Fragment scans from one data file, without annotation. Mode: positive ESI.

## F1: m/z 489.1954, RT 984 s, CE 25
mass/charge, Intensity
313.163, 999
489.196, 98

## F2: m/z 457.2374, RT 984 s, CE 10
mass/charge, Intensity
457.237, 999
457.111, 11
457.276, 6

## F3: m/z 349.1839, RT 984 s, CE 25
mass/charge, Intensity
349.184, 999

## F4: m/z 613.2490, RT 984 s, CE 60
mass/charge, Intensity
233.070, 999
189.043, 452
207.054, 436
177.043, 421
163.028, 362
277.096, 351
247.085, 310
221.069, 249
133.017, 249
251.080, 214

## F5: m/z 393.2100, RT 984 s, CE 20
mass/charge, Intensity
393.210, 999

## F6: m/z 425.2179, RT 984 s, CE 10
mass/charge, Intensity
271.165, 999
425.215, 125
272.169, 90
254.139, 65
130.050, 60
290.139, 52
147.076, 48
129.066, 41

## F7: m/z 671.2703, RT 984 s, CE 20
mass/charge, Intensity
495.238, 999
383.113, 556
401.112, 534
369.134, 447
327.123, 408
267.091, 402
477.228, 384
443.134, 369
341.091, 261
485.145, 183

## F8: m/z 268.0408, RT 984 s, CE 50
mass/charge, Intensity
198.024, 999
56.965, 145
188.896, 116
189.044, 102
223.019, 87
116.966, 74
158.988, 67
227.060, 65
216.891, 61
206.907, 61

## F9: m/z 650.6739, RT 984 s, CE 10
mass/charge, Intensity
650.674, 999
651.008, 975

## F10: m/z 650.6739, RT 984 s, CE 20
mass/charge, Intensity
650.674, 999
645.004, 24
644.669, 24
645.337, 17
635.998, 16
636.331, 15
640.671, 12
641.003, 11

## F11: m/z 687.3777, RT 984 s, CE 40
mass/charge, Intensity
687.377, 999
573.407, 65
408.309, 62
674.038, 61
375.001, 60
441.154, 58
492.955, 58
446.157, 57
599.399, 57
60.930, 56

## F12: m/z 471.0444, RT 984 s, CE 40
mass/charge, Intensity
295.012, 999
251.022, 436
221.011, 397
218.996, 384
207.031, 252
313.022, 165
251.060, 156
269.032, 139
178.229, 135
267.091, 129

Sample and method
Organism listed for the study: Homo sapiens
Data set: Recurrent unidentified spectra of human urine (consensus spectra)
